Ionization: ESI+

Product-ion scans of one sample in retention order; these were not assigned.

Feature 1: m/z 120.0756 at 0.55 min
# Ion m/z	Intensity
103.0518	100.0
102.0566	70.9

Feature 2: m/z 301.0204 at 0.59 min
# Ion m/z	Intensity
221.0602	100.0
186.0894	84.9
152.0717	42.9
223.0586	40.9
185.0833	27.6
299.1475	14.1
202.1053	13.5
204.0322	9.8
282.1191	7.8
116.0239	7.6
162.0899	7.6
205.0934	7.6
102.0957	7.4
129.0503	7.4
195.0621	7.2
223.1101	7.0
145.0604	6.5
176.9598	6.5
199.1246	6.5
107.0512	6.1
177.9973	6.1
97.0290	5.9
247.0783	5.9
156.0754	5.7
222.0622	5.7
264.1604	5.7
124.0734	5.5
141.0147	5.3
237.1151	5.3
242.1546	5.3
281.0588	5.3
166.0510	5.1
298.1582	5.1
135.0666	4.9
167.0710	4.9
184.0759	4.9

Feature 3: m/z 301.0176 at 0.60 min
# Ion m/z	Intensity
221.0582	100.0
186.0898	38.1
152.0664	33.8
223.0562	27.8
187.0907	8.9
185.0791	8.3
204.0288	8.1
219.0433	8.1
108.0691	7.6
116.0708	7.2
102.0948	6.3
111.0855	5.5
213.0934	5.5
222.0646	5.0
299.1562	4.8
204.2242	4.5
110.0595	4.3
256.2692	4.2
299.1281	4.2
183.1026	4.1
149.0208	3.8
83.0548	3.7
184.0608	3.7
299.0974	3.7
161.0485	3.5
181.0508	3.5
259.0113	3.5
291.0960	3.5
124.0418	3.4
135.0416	3.4
146.9665	3.4
154.1262	3.4
221.2657	3.4
173.0922	3.3
178.9991	3.3
193.0407	3.3

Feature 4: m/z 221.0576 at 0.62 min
# Ion m/z	Intensity
221.0605	100.0
176.1196	56.7
185.0820	33.1
186.0842	28.2
83.0708	18.2
111.0417	16.0
149.0578	15.1
121.0658	12.5
167.0982	11.7
204.1007	11.7
81.0689	10.8
203.0908	10.0
141.0579	9.7
167.0652	8.3
122.0584	7.4
119.0755	7.1
141.0933	7.1
164.0886	7.1
109.0603	6.8
121.1202	6.8
163.1152	6.6
177.1244	6.6
94.0626	6.3
95.0574	6.3
162.0998	6.3
185.1150	6.3
202.1500	6.0
120.0763	5.7
204.0562	5.7
101.0580	5.4
165.0805	5.4
187.0782	5.4
202.1095	5.4
170.0483	4.8

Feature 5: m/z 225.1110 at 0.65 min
# Ion m/z	Intensity
225.1096	100.0
150.0559	14.0
208.0654	10.6
82.0345	9.6
149.0575	9.6
119.0481	9.3
137.1076	8.7
210.9846	8.7
184.0142	8.4
180.0723	8.1
186.0449	8.1
125.0452	7.8
148.9897	7.5
162.1042	7.5
159.0441	7.1
185.1044	7.1
112.0676	6.8
193.0960	6.8
207.1540	6.8
209.0009	6.8
90.9439	6.5
207.1106	6.5
85.0656	6.2
191.0815	6.2
191.1041	6.2
194.0759	6.2
131.9718	5.9
167.0715	5.9
153.0572	5.6
206.0672	5.6

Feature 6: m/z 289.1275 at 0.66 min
# Ion m/z	Intensity
289.1292	100.0
230.0806	70.2
212.0696	16.2
231.0856	10.4
213.0718	6.0
156.0810	4.9
185.0566	4.5
137.0910	3.5
166.0633	3.4
167.0722	3.3
225.0513	3.2
271.1290	3.0
75.0451	2.9
82.0802	2.9
115.0811	2.9
169.0669	2.7
142.9569	2.5
155.1113	2.5
133.0506	2.4
158.0451	2.4
246.9992	2.4
140.0308	2.3
159.0791	2.3
186.0632	2.3
253.1444	2.3
129.0704	2.2
161.0464	2.2
224.0443	2.2
252.2394	2.2
104.0510	2.1
127.1068	2.1
153.0547	2.1
165.0494	2.1
171.0455	2.1
202.0627	2.1
228.0310	2.1

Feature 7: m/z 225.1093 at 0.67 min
# Ion m/z	Intensity
225.1087	100.0
152.0719	11.9
126.0493	10.8
185.0419	10.5
149.0920	10.2
140.0388	9.4
163.0510	9.4
126.0930	8.6
113.9604	8.3
159.0482	8.3
191.0711	7.8
164.0689	7.5
198.0735	7.5
153.0552	7.2
132.0440	6.6
198.0919	6.6
156.0408	6.4
175.1160	6.4
206.0776	6.4
127.1048	6.1
139.0547	6.1
148.0578	6.1
176.0601	6.1
179.0691	6.1
223.0557	6.1
201.0136	5.8
202.0205	5.8
138.0502	5.5
191.0273	5.5
199.1327	5.3
156.0057	5.0
206.1507	5.0

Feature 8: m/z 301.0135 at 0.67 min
# Ion m/z	Intensity
221.0596	100.0
152.0708	43.3
186.0924	29.0
222.0616	23.5
223.0496	14.4
299.1497	10.7
185.0769	6.5
187.0935	5.7
108.0685	5.5
184.0777	5.4
204.0325	5.0
157.0803	4.4
170.0724	4.0
109.0632	3.7
219.0446	3.7
143.0784	3.5
151.0408	3.4
144.0643	3.3
174.0478	3.0
206.0893	2.8
218.1364	2.8
283.2570	2.8
146.9953	2.7
223.0839	2.7
272.1033	2.7
281.2537	2.6
126.0569	2.5
141.0508	2.5
155.0669	2.5
166.0409	2.5
194.0863	2.5
193.1020	2.3
230.0839	2.3
93.0697	2.2
157.1047	2.2
181.0477	2.2

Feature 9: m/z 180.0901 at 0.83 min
# Ion m/z	Intensity
171.0859	100.0
180.0898	65.0
141.0252	15.0
144.0629	10.4
167.8021	10.1
127.0479	9.8
154.0374	9.8
172.0898	9.2
125.0960	8.9
166.1540	8.9
118.0449	8.3
152.0610	8.0
109.1057	7.7
161.0109	7.4
98.0597	6.8
151.0401	6.4
143.1075	5.8
145.0169	5.8
158.9347	5.8
135.0790	5.2
133.0374	4.9
170.0390	4.9

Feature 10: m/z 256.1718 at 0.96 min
# Ion m/z	Intensity
239.1494	100.0
89.0597	35.1
133.0835	20.6
195.1153	9.2
177.1074	7.8
240.1531	7.8
227.0772	5.9
142.0606	4.4
151.0995	4.3
123.1064	4.1
197.1283	4.1
146.0619	4.0
123.0540	3.8
177.0234	3.8
229.0426	3.8
195.0653	3.7
129.1256	3.4
203.0682	3.3
203.9965	3.3
201.9924	3.2
211.0634	3.2
141.0843	3.0
142.1235	3.0
149.0818	3.0
209.1155	3.0
238.1355	2.9
124.0351	2.7
161.0791	2.5
239.7989	2.3
179.0292	2.2

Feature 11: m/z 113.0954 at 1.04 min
# Ion m/z	Intensity
113.0937	100.0
95.0159	52.6
79.0548	43.9
90.9394	42.1
95.0809	29.8

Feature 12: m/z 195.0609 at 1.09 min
# Ion m/z	Intensity
195.0627	100.0
135.0429	12.8
136.0694	10.5
115.0886	10.2
177.0581	9.9
133.0312	8.5
163.0387	7.7
166.9846	7.4
99.0434	6.8
145.0229	6.5
166.0208	6.5
97.0274	6.2
127.0076	6.0
179.0639	6.0
89.0604	5.4
151.0358	5.4
98.9839	5.1
93.0352	4.8
176.1052	4.8

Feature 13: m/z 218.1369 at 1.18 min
# Ion m/z	Intensity
183.1016	100.0
201.1125	39.3
181.1231	14.9
155.1074	11.2
165.0775	9.7
139.0702	7.5
136.0794	7.2
119.0822	6.9
135.0783	6.9
93.0712	6.6
99.0438	6.3
136.9312	6.3
182.0692	6.3
202.0504	6.3
123.0824	6.0
169.0894	6.0
95.0842	5.4
135.0440	5.4
171.0505	5.4
153.0882	5.2
156.1069	5.2
159.0788	5.2
184.1034	5.2
199.1298	5.2
102.0628	4.9
90.9468	4.6
167.0979	4.6
176.0395	4.6

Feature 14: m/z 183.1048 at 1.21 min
# Ion m/z	Intensity
165.0887	100.0
125.0611	69.7
123.0804	48.8
137.0953	36.0
155.1039	35.5
165.0556	31.7
159.9665	24.6
167.1099	24.6
99.0428	23.7
133.0229	21.8
95.0840	18.5
95.0521	15.6
158.9734	15.6
109.0987	14.2
126.0412	12.8
81.0713	11.4
181.0858	11.4
141.0726	10.9
97.0667	10.4
121.1023	10.4
127.0767	10.0
168.0751	10.0
111.0841	9.5
150.0539	9.5
139.1021	9.0
97.9692	8.5
113.9638	8.1
141.0904	8.1
147.0636	7.6

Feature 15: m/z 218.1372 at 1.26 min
# Ion m/z	Intensity
183.1025	100.0
201.1157	20.1
184.1036	14.4
165.0922	12.1
196.0696	9.0
167.1049	8.2
185.1106	7.7
155.1049	5.9
123.0835	5.3
200.0972	5.3
201.0597	4.8
156.0724	4.2
127.0773	4.0
189.0591	4.0
137.0956	3.7
175.1536	3.7
129.0423	3.6
175.0513	3.6
100.0411	3.4
143.9988	3.1
203.1268	3.1
159.0919	2.9
168.0412	2.9
183.0563	2.9
199.0917	2.9
154.9392	2.6
209.0523	2.5

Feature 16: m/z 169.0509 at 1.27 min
# Ion m/z	Intensity
169.0497	100.0
141.0527	33.2
123.0879	19.7
151.0777	18.6
126.0286	11.3
147.0383	10.1
142.0580	9.0
109.0312	8.2
146.0425	7.9
130.9989	7.6
133.0324	7.6
125.1110	7.3
88.9707	6.2
110.0339	6.2
155.0277	6.2
111.0474	5.9
155.0580	5.9
146.9935	5.4
151.0151	4.5

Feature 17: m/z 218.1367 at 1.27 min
# Ion m/z	Intensity
183.1013	100.0
99.0428	14.6
184.1057	13.3
141.0898	8.9
160.0731	7.3
201.1134	6.5
155.1032	5.8
123.0799	4.4
148.9958	4.1
137.0930	4.0
199.0335	4.0
125.0998	3.8
191.1100	3.8
181.0907	3.4
163.0134	3.3
205.0375	3.3
87.0459	3.1
165.0919	3.1
153.1008	3.0
157.0353	3.0
202.1236	3.0
137.1118	2.9
200.0736	2.9
183.0680	2.8
129.0762	2.6
160.1009	2.6
177.0276	2.6
182.9354	2.5
199.1023	2.5
84.9598	2.4
162.0568	2.3

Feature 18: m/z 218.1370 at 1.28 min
# Ion m/z	Intensity
183.1008	100.0
201.1131	12.9
165.0905	12.2
185.1134	8.1
155.1009	6.7
184.1013	5.3
99.0444	4.4
100.0491	4.4
141.0881	4.3
185.0193	4.1
127.0744	4.0
97.0645	3.7
125.0634	3.7
167.1131	3.7
136.9195	3.6
216.1250	3.6
85.0282	3.4
110.0682	3.1
199.0920	3.1
181.0834	3.0
218.1406	3.0
84.9594	2.8
201.0401	2.7
200.0978	2.6
123.0792	2.4
192.9796	2.3

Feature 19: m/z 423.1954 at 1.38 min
# Ion m/z	Intensity
223.0952	100.0
225.1084	16.5
291.0871	10.8
221.0721	9.4
243.0513	8.1
260.1005	7.1
123.0437	6.4
224.0935	5.5
254.0340	5.3
203.1003	5.0
242.9963	4.9
149.0091	4.7
123.0779	4.5
240.0856	4.5
423.1900	4.2
87.0430	4.1
227.0922	4.1
251.0288	3.9
289.0656	3.9
375.1035	3.9
225.8907	3.8
263.0877	3.8
183.0657	3.6
192.1105	3.6
405.1827	3.3
125.0835	3.1
213.0968	3.1
267.1205	3.1
321.0862	3.1
156.0947	3.0
167.0189	3.0
194.0112	3.0
265.1192	3.0
185.0065	2.8
139.0338	2.7
299.1870	2.7

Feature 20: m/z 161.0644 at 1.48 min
# Ion m/z	Intensity
161.0643	100.0
148.0560	18.0
133.0504	11.7
90.9504	10.4
95.8541	10.1
138.0416	8.5
133.0215	8.2
143.0664	8.2
127.0751	7.9
147.0466	7.9
109.0632	7.6
150.0672	7.3
99.0799	6.9
140.0025	6.6
138.1846	6.3
107.0618	5.4
141.9613	5.4
148.0122	5.4
111.0456	5.0

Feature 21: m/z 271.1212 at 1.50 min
# Ion m/z	Intensity
228.1107	100.0
212.0671	42.7
186.0974	38.2
137.0565	36.4
128.0583	35.5
201.0289	29.1
226.0983	29.1
169.0572	27.3
183.0771	27.3
227.1082	25.4
201.0906	23.6
132.0586	22.7
209.0685	22.7
269.1867	22.7
141.0686	21.8
200.0806	19.1
151.0409	18.2
151.0791	18.2
171.0684	18.2
254.0919	18.2
210.1369	17.3
174.0970	16.4
260.0460	16.4
139.0556	15.5

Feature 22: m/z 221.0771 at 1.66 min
# Ion m/z	Intensity
221.0782	100.0
185.0835	23.4
123.1584	16.3
149.0280	13.8
210.0697	12.3
176.0420	10.8
165.0381	9.8
139.0703	9.5
127.0370	9.2
167.0748	9.2
166.0411	8.9
181.0495	8.0
174.0826	7.7
169.0719	7.4
126.8997	6.2
130.9883	6.2
219.0266	6.2
83.0527	5.8
208.9769	5.5
136.1019	5.2

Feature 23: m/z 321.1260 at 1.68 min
# Ion m/z	Intensity
319.1352	100.0
261.1291	14.8
199.0833	11.0
157.0283	9.7
303.1418	9.4
85.0392	8.9
110.0684	8.6
184.0774	8.3
98.9759	8.1
231.0784	7.5
275.1346	7.3
277.0986	7.3
182.9763	6.7
224.0626	6.7
182.0874	6.5
126.0559	6.2
204.0741	6.2
242.0513	5.9
95.0873	5.6
207.0519	5.4
208.0601	5.4
296.9466	5.4
115.0371	5.1
244.1402	5.1
286.2044	5.1
293.0901	5.1
303.1696	4.8
155.0692	4.6
243.0907	4.6
171.1100	4.3
251.0765	4.3

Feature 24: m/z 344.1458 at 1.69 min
# Ion m/z	Intensity
185.0790	100.0
153.0556	50.6
181.0508	30.8
211.0733	19.2
183.0847	17.3
154.0632	13.5
291.1055	12.9
165.0565	12.6
193.0508	11.6
223.0758	11.3
164.0586	11.0
171.1099	10.1
123.0507	9.7
125.0225	9.4
199.0597	9.4
221.1331	9.4
289.0272	9.4
176.0342	9.1
217.0370	9.1
270.9753	9.1
231.0752	8.5
249.0852	8.2
240.1481	7.9
245.1195	7.9
301.0755	7.6
140.0520	7.2
155.0343	7.2
284.1289	7.2
327.1360	7.2
163.0381	6.9
194.0492	6.9
268.0728	6.9
316.1268	6.9
342.2603	6.9
225.0973	6.6
326.1700	6.6

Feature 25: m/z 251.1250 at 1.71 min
# Ion m/z	Intensity
251.1268	100.0
204.0501	10.5
217.0451	7.2
179.0701	6.7
168.0302	6.4
146.0645	5.7
228.0702	4.8
178.0752	4.6
245.0966	4.6
165.0496	4.5
238.0543	4.5
151.0560	4.3
233.1203	4.3
167.0437	4.1
199.0244	4.1
205.1161	4.1
233.0845	4.1
97.0647	4.0
125.0222	4.0
195.1334	4.0
243.0118	3.8
249.1052	3.8
110.9822	3.6
113.0556	3.6
214.1404	3.6
236.0513	3.6
236.1650	3.6
198.1160	3.4
215.1537	3.4
226.9896	3.4
227.0778	3.4
233.1499	3.4
191.1097	3.3
221.0585	3.1
232.1271	3.1
179.1028	2.9

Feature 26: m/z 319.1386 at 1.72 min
# Ion m/z	Intensity
319.1339	100.0
259.0705	8.3
261.1358	8.3
110.9812	7.9
163.0367	7.5
181.1245	7.5
237.1165	7.3
317.2020	7.1
193.0849	6.9
140.1005	6.1
173.0126	6.1
143.1049	5.9
288.0894	5.9
285.1424	5.5
129.0547	5.3
271.1580	5.3
317.1740	5.3
179.0051	5.1
119.0493	4.9
173.1296	4.9
275.0917	4.9
283.0436	4.9
306.0853	4.9
124.0456	4.7
129.1035	4.7
263.0872	4.7
283.1077	4.5
196.0725	4.3
207.1036	4.3
214.0909	4.1
299.0895	4.1
262.1270	3.9
266.9958	3.9
283.1427	3.9
300.9990	3.9
96.0847	3.7

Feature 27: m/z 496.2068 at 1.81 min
# Ion m/z	Intensity
185.0805	100.0
153.0546	26.0
251.1269	20.5
186.0803	15.9
133.0498	15.2
347.1358	14.5
283.1535	13.3
137.0607	13.0
267.1220	11.8
281.1017	10.8
317.1275	9.9
299.1133	9.6
253.1091	9.2
388.1367	8.9
367.0638	8.7
281.1367	8.4
344.1826	8.2
339.1477	8.0
464.1154	8.0
209.1266	7.5
419.2038	7.5
493.1705	7.5
279.0675	7.2
470.1284	7.2
281.1652	7.0
385.0453	7.0
157.0621	6.7
205.0500	6.5
255.1271	6.5
257.9612	6.5
209.0967	6.3
237.0332	6.3
295.0978	6.3
122.0374	6.0
127.0309	6.0
169.0881	6.0

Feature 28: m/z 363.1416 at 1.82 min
# Ion m/z	Intensity
181.0504	100.0
167.0685	63.1
185.0819	29.3
123.0053	16.2
154.0593	12.6
345.1382	12.0
113.0719	11.5
153.0552	11.0
137.0642	10.7
301.1119	9.7
329.1013	9.2
155.0751	8.9
343.0998	8.6
128.0671	8.1
134.0850	8.1
181.1029	8.1
183.0833	7.3
131.1220	7.1
273.1058	7.1
127.0416	6.8
152.0646	6.8
164.9833	6.8
123.0427	6.5
255.0908	6.5
137.0242	6.3
141.0893	6.3
205.0970	6.3
209.0560	6.0
256.0604	6.0
272.0989	6.0
140.0371	5.8
203.1246	5.8
346.1136	5.8
347.1558	5.8
125.0632	5.5
129.1093	5.5

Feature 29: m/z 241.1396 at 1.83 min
# Ion m/z	Intensity
241.1419	100.0
205.1297	13.9
105.0701	12.2
197.1319	10.2
86.0989	9.9
227.0597	9.9
124.1116	9.5
142.0970	8.8
206.1145	8.5
115.0195	8.2
140.0460	8.2
167.0893	8.2
228.9983	8.2
139.0612	7.8
189.1264	7.8
129.0544	7.5
99.0805	7.1
139.1129	7.1
182.0694	7.1
217.0792	7.1
145.9842	6.8
159.1079	6.8
177.1040	6.8
89.0624	6.5
154.0566	6.5
178.1300	6.5
181.0643	6.5
183.0615	6.5
185.0872	6.5
153.0551	6.1
173.9893	6.1
223.0935	5.8
179.0664	5.4
190.0830	5.4

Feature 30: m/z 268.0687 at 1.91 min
# Ion m/z	Intensity
212.0569	100.0
223.0545	98.0
205.0832	94.2
149.0987	78.8
251.0838	71.1
108.1035	69.2
250.0799	63.4
253.0946	57.7
202.0695	55.8
209.0820	55.8
151.0429	53.8
247.2197	51.9
134.0785	50.0
167.1100	50.0
182.1530	50.0
250.1101	50.0
259.0685	50.0
173.1315	46.1
189.1431	46.1
119.0473	44.2
173.0648	42.3
89.0563	40.4
186.9675	40.4
249.1065	40.4
181.0695	38.5
252.1367	38.5
180.0984	36.5
192.9865	36.5
84.9577	34.6
153.1868	34.6
161.0607	32.7
203.1081	32.7
251.1358	32.7
153.0549	30.8
209.1344	30.8
212.0963	30.8
